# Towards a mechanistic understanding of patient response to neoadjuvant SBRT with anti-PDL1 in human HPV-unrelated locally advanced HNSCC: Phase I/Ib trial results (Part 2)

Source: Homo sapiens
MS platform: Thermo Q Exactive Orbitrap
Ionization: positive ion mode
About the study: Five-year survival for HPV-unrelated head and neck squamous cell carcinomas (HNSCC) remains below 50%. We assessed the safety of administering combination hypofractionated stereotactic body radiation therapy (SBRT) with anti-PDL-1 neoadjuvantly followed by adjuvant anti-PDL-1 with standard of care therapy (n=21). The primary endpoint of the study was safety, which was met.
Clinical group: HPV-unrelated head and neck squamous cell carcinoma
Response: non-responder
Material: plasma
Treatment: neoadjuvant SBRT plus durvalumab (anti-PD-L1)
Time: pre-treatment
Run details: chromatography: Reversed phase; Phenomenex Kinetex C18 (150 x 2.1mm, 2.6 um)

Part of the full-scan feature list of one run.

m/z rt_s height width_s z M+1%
204.967 2 2.4e4 4 - -
323.885 2 2.3e4 3 - -
70.492 3 2.2e4 4 - -
111.044 4 1.8e4 3 - -
105.110 4 2.0e4 5 - -
83.536 4 1.9e4 9 - -
99.014 5 6.6e4 12 - -
173.078 5 2.0e4 6 - -
200.991 5 2.0e4 3 - -
160.097 5 1.7e4 4 - -
80.948 5 2.0e4 2 - -
252.174 5 2.0e4 5 - -
72.937 6 1.8e4 4 - -
200.018 7 2.5e4 5 - -
253.070 7 2.1e4 8 - -
213.185 7 2.1e4 9 - -
234.170 7 2.1e4 3 - -
115.050 7 1.9e4 3 - -
326.937 7 2.3e4 19 - -
135.117 7 2.0e4 7 - -
323.884 7 1.9e4 3 - -
185.153 8 2.3e4 5 - -
204.989 8 2.0e4 3 - -
91.028 8 2.8e4 4 - -
85.040 8 1.9e4 6 - -
241.216 9 2.2e4 6 - -
87.004 9 1.9e4 8 - -
102.508 10 2.1e4 10 - -
123.117 10 2.1e4 13 - -
147.076 10 1.6e4 3 - -
182.947 11 2.4e4 3 - -
250.147 11 2.2e4 5 - -
173.030 11 1.9e4 5 - -
76.076 11 1.8e4 4 - -
151.950 11 2.4e4 18 - -
151.937 11 2.4e4 9 - -
110.522 12 6.9e4 5 - -
70.492 12 2.2e4 10 - -
236.956 12 2.0e4 11 - -
129.054 12 2.0e4 4 - -
111.080 12 1.7e4 5 - -
123.080 12 2.2e4 9 - -
174.112 12 2.1e4 2 - -
156.102 12 1.8e4 5 - -
83.037 12 1.8e4 3 - -
116.082 13 2.0e4 3 - -
181.993 13 1.9e4 3 - -
325.220 13 3.0e4 23 - -
97.969 13 2.4e4 14 - -
161.128 13 2.4e4 4 - -
214.988 13 2.4e4 6 - -
116.524 13 2.2e4 4 - -
84.960 13 2.2e4 13 - -
211.044 13 2.1e4 9 - -
241.216 13 2.1e4 3 - -
153.139 13 2.0e4 4 - -
351.011 13 2.0e4 5 - -
121.971 13 2.0e4 3 - -
221.994 13 2.0e4 3 - -
187.984 13 2.4e4 11 - -
173.117 13 2.3e4 4 - -
200.012 13 2.2e4 8 - -
101.012 14 2.6e4 4 - -
250.147 14 1.9e4 3 - -
91.054 14 1.7e4 4 - -
157.122 15 2.3e4 25 - -
253.070 15 2.2e4 4 - -
204.989 15 2.7e4 24 - -
173.080 15 2.1e4 6 - -
110.060 15 2.0e4 2 - -
132.035 16 3.4e4 9 - -
165.091 16 2.3e4 3 - -
166.943 16 2.2e4 3 - -
193.999 16 1.8e4 6 - -
111.044 16 1.7e4 3 - -
209.153 17 1.9e4 10 - -
99.014 17 5.6e4 2 - -
237.020 17 3.0e4 9 - -
306.891 17 2.6e4 11 - -
303.883 17 2.5e4 22 - -
250.941 17 2.3e4 8 - -
217.954 17 2.2e4 8 - -
271.226 17 2.0e4 3 - -
223.096 17 1.8e4 3 - -
114.967 17 2.2e4 14 - -
91.027 17 1.9e4 3 - -
119.014 18 2.1e4 2 - -
342.015 18 2.2e4 8 - -
135.117 18 1.9e4 5 - -
122.096 18 2.5e4 12 - -
127.112 18 2.0e4 10 - -
213.023 18 1.9e4 8 - -
132.035 19 3.0e4 3 - -
96.515 19 2.3e4 2 - -
153.936 19 2.0e4 5 - -
198.978 19 1.8e4 3 - -
136.022 19 1.7e4 3 - -
253.070 20 2.2e4 5 - -
197.000 20 2.2e4 5 - -
160.097 20 2.0e4 3 - -
124.977 20 1.8e4 3 - -
94.546 20 2.8e4 8 - -
173.080 20 1.9e4 7 - -
305.017 20 1.9e4 8 - -
115.050 20 1.6e4 4 - -
101.011 20 2.7e4 8 - -
138.980 20 2.1e4 9 - -
87.004 20 2.0e4 5 - -
159.084 21 2.1e4 6 - -
116.524 21 2.0e4 3 - -
99.013 21 5.1e4 2 - -
252.174 21 2.3e4 3 - -
112.520 22 8.5e4 25 - -
302.019 22 2.7e4 26 - -
269.902 22 2.7e4 8 - -
164.067 22 2.2e4 17 - -
209.028 22 2.2e4 17 - -
207.985 22 2.2e4 4 - -
118.065 22 2.1e4 5 - -
135.117 22 1.9e4 3 - -
177.956 22 1.8e4 3 - -
126.955 22 2.2e4 15 - -
134.081 22 2.2e4 22 - -
351.012 22 2.0e4 9 - -
172.170 22 1.7e4 5 - -
121.966 22 1.5e4 2 - -
138.480 23 2.2e4 5 - -
91.050 23 1.8e4 3 - -
110.060 23 1.8e4 8 - -
99.014 23 6.2e4 3 - -
173.117 23 2.2e4 11 - -
84.960 23 2.1e4 11 - -
250.147 23 2.0e4 10 - -
159.083 23 2.3e4 10 - -
161.128 23 2.2e4 15 - -
202.974 23 2.1e4 7 - -
213.023 23 1.6e4 2 - -
132.035 24 3.9e4 10 - -
185.153 24 2.4e4 21 - -
121.971 24 1.9e4 6 - -
165.091 24 1.8e4 5 - -
76.076 24 1.8e4 2 - -
173.081 24 3.0e4 3 - -
230.982 24 2.6e4 16 - -
156.997 24 2.6e4 3 - -
129.054 24 2.4e4 11 - -
126.128 24 2.2e4 6 - -
116.524 24 2.0e4 3 - -
217.954 24 2.0e4 5 - -
234.170 24 1.9e4 3 - -
269.211 24 1.8e4 4 - -
173.128 24 1.6e4 5 - -
177.956 25 1.8e4 4 - -
168.123 25 2.1e4 7 - -
136.925 25 1.9e4 6 - -
252.174 25 1.7e4 3 - -
254.050 25 1.7e4 3 - -
123.080 26 2.1e4 8 - -
146.961 26 2.3e4 10 - -
174.112 26 2.3e4 16 - -
181.993 26 2.1e4 3 - -
281.922 26 2.0e4 10 - -
91.028 26 1.8e4 4 - -
189.997 26 1.6e4 2 - -
187.133 26 1.6e4 7 - -
97.065 27 2.3e4 19 - -
86.079 27 1.8e4 3 - -
100.112 27 1.7e4 5 - -
202.011 27 1.6e4 3 - -
83.536 28 2.6e4 7 - -
303.883 28 2.0e4 6 - -
179.990 28 1.7e4 4 - -
213.023 28 1.7e4 2 - -
99.014 29 6.1e4 5 - -
187.984 29 2.9e4 11 - -
157.948 29 2.7e4 12 - -
207.985 29 2.5e4 7 - -
297.861 29 2.5e4 4 - -
94.065 29 2.4e4 15 - -
241.216 29 2.4e4 15 - -
213.185 29 2.3e4 14 - -
237.020 29 2.2e4 7 - -
173.080 29 2.2e4 4 - -
436.342 29 1.7e4 4 - -
129.091 29 1.6e4 5 - -
125.060 30 2.3e4 29 - -
211.044 30 2.2e4 3 - -
124.978 30 2.0e4 3 - -
157.974 30 2.0e4 3 - -
138.980 30 2.0e4 4 - -
279.894 30 1.7e4 3 - -
113.107 30 2.2e4 10 - -
234.170 30 2.1e4 4 - -
230.982 30 2.0e4 5 - -
223.096 30 1.6e4 4 - -
101.011 31 2.7e4 5 - -
253.070 31 1.8e4 7 - -
145.980 31 3.0e4 9 - -
195.138 31 2.8e4 24 - -
270.899 31 2.6e4 8 - -
351.012 31 2.5e4 6 - -
162.002 31 2.5e4 27 - -
151.075 31 2.2e4 20 - -
306.891 31 1.9e4 10 - -
85.028 31 1.9e4 3 - -
96.515 31 1.6e4 2 - -
155.070 31 2.5e4 26 - -
114.971 31 2.4e4 11 - -
91.050 31 2.1e4 8 - -
250.147 31 1.9e4 2 - -
135.102 31 1.9e4 4 - -
200.012 31 1.9e4 6 - -
135.926 32 2.1e4 10 - -
250.941 32 2.1e4 6 - -
153.936 32 2.0e4 11 - -
171.138 32 2.0e4 9 - -
165.091 32 1.9e4 2 - -
206.988 32 1.8e4 2 - -
129.054 32 2.4e4 3 - -
242.042 32 2.3e4 12 - -
101.012 32 2.9e4 2 - -
252.174 32 2.0e4 2 - -
153.948 34 2.6e5 1 - -
167.963 34 2.5e5 1 - -
180.950 34 2.4e5 1 - -
110.522 34 1.2e5 2 - -
375.873 34 3.7e5 3 - -
279.924 34 3.5e5 2 - -
271.916 34 3.4e5 2 - -
299.971 34 3.4e5 2 - -
315.941 34 3.2e5 3 - -
274.914 34 3.1e5 3 - -
288.938 34 3.0e5 3 - -
184.003 34 2.9e5 3 - -
186.019 34 2.6e5 3 - -
115.957 34 2.3e5 3 - -
247.912 34 2.0e5 3 - -
216.018 34 1.9e5 3 - -
260.924 34 1.8e5 3 - -
222.899 34 1.4e5 2 - -
91.505 34 1.4e5 2 - -
108.067 34 1.3e5 2 - -
340.997 34 1.2e5 2 - -
265.922 34 1.2e5 2 - -
258.943 34 1.2e5 2 - -
416.899 34 9.6e4 2 - -
297.955 34 9.1e4 2 - -
328.897 35 3.5e5 3 - -
272.961 35 3.4e5 2 - -
442.877 35 3.2e5 3 - -
229.937 35 3.1e5 3 - -
158.981 35 2.9e5 3 - -
198.010 35 2.8e5 3 - -
158.012 35 2.6e5 3 - -
394.973 35 2.6e5 2 - -
127.003 35 2.5e5 2 - -
251.929 35 2.3e5 3 - -
273.916 35 2.3e5 3 - -
249.945 35 2.2e5 2 - -
231.970 35 2.2e5 2 - -
105.021 35 2.2e5 1 - -
115.028 35 2.0e5 2 - -
387.935 35 2.0e5 3 - -
284.985 35 2.0e5 3 - -
211.039 35 2.0e5 1 - -
136.062 35 2.0e5 2 - -
119.995 35 2.0e5 1 - -
489.853 35 1.9e5 2 - -
160.987 35 1.9e5 2 - -
170.041 35 1.9e5 3 - -
195.062 35 1.8e5 2 - -
305.912 35 1.8e5 2 - -
371.957 35 1.8e5 2 - -
161.014 35 1.8e5 2 - -
174.991 35 1.8e5 2 - -
361.892 35 1.7e5 2 - -
91.527 35 1.7e5 3 - -
133.968 35 1.7e5 2 - -
314.943 35 1.6e5 2 - -
212.032 35 1.6e5 3 - -
325.019 35 1.5e5 2 - -
144.992 35 1.5e5 3 - -
292.925 35 1.5e5 3 - -
404.872 35 1.3e5 2 - -
235.952 35 1.3e5 2 - -
174.995 35 1.1e5 2 - -
200.007 35 1.0e5 2 - -
283.993 35 3.0e5 3 - -
156.014 35 2.9e5 3 - -
117.990 35 2.5e5 3 - -
359.895 35 2.3e5 2 - -
197.041 35 1.8e5 2 - -
372.924 35 1.0e5 2 - -
97.032 35 9.0e4 2 - -
254.986 35 2.6e5 2 - -
244.946 35 1.5e5 2 - -
106.037 35 1.5e5 2 - -
225.029 35 1.2e5 3 - -
247.948 35 3.4e5 2 - -
89.545 35 2.0e5 3 - -
263.946 35 1.8e5 2 - -
138.511 36 3.2e5 3 - -
101.053 36 3.1e5 3 - -
218.983 36 2.9e5 3 - -
139.527 36 2.9e5 1 - -
325.951 36 2.8e5 2 - -
68.982 36 2.3e5 3 - -
142.071 36 2.1e5 3 - -
483.904 36 2.1e5 2 - -
86.992 36 2.1e5 2 - -
256.984 36 2.0e5 2 - -
354.948 36 2.0e5 2 - -
572.836 36 2.0e5 2 - -
299.963 36 1.7e5 3 - -
72.028 36 1.7e5 2 - -
439.932 36 1.6e5 1 - -
92.541 36 1.6e5 2 - -
155.013 36 1.5e5 3 - -
414.883 36 1.4e5 2 - -
212.978 36 1.4e5 3 - -
120.032 36 1.4e5 3 - -
170.012 36 1.3e5 2 - -
177.051 36 1.2e5 2 - -
330.930 36 1.2e5 2 - -
177.007 36 1.2e5 3 - -
170.009 36 1.0e5 2 - -
263.925 36 3.1e5 3 - -
93.015 36 2.6e5 4 - -
70.511 36 1.9e5 3 - -
203.059 36 1.6e5 3 - -
200.937 36 1.4e5 2 - -
142.054 36 1.4e5 2 - -
100.529 36 1.3e5 2 - -
142.976 36 1.3e5 3 - -
437.911 36 3.3e5 1 - -
136.008 36 3.2e5 3 - -
134.991 36 3.1e5 1 - -
158.049 36 3.0e5 2 - -
146.499 36 2.9e5 2 - -
126.983 36 2.7e5 3 - -
93.024 36 2.7e5 2 - -
80.988 36 2.6e5 3 - -
115.087 36 2.6e5 3 - -
218.910 36 2.2e5 2 - -
175.003 36 2.1e5 3 - -
133.976 36 2.1e5 1 - -
71.011 36 2.0e5 1 - -
190.965 36 1.8e5 2 - -
389.894 36 1.7e5 3 - -
74.975 36 1.7e5 2 - -
140.917 36 1.6e5 2 - -
244.085 36 1.5e5 3 - -
236.921 36 1.5e5 3 - -
118.047 36 1.5e5 3 - -
88.528 36 1.3e5 3 - -
106.963 36 1.2e5 3 - -
104.532 37 3.6e5 2 - -
300.963 37 3.6e5 3 - -
157.028 37 3.5e5 2 - -
113.035 37 3.5e5 4 - -
231.065 37 3.4e5 2 - -
300.915 37 3.3e5 1 - -
155.505 37 3.0e5 2 - -
211.478 37 3.0e5 1 - -
111.549 37 2.8e5 3 - -
92.024 37 2.3e5 2 - -
91.528 37 2.2e5 2 - -
117.022 37 2.0e5 3 - -
134.012 37 1.7e5 2 - -
81.016 37 1.6e5 3 - -
140.015 37 1.5e5 3 - -
538.876 37 3.7e5 2 - -
306.893 37 2.8e5 2 - -
292.914 37 2.7e5 2 - -
321.034 37 2.5e5 1 - -
606.864 37 2.3e5 1 - -
173.078 37 2.3e5 3 - -
253.047 37 2.2e5 1 - -
224.927 37 2.2e5 1 - -
742.839 37 2.1e5 1 - -
177.996 37 1.8e5 2 - -
389.021 37 1.8e5 1 - -
476.906 37 3.4e5 2 - -
320.869 37 2.4e5 1 - -
674.851 37 2.2e5 1 - -
660.806 37 1.6e5 1 - -
544.894 38 3.0e5 1 - -
612.881 38 2.2e5 1 - -
916.782 38 2.0e5 1 - -
680.869 38 2.0e5 1 - -
673.847 38 1.9e5 1 - -
524.831 38 1.6e5 1 - -
270.977 38 3.2e5 2 - -
463.025 38 2.6e5 2 - -
155.079 38 2.5e5 3 - -
395.039 38 2.4e5 1 - -
531.013 38 2.0e5 1 - -
343.025 38 1.5e5 1 - -
132.987 38 7.8e4 1 - -
744.843 38 3.6e5 1 - -
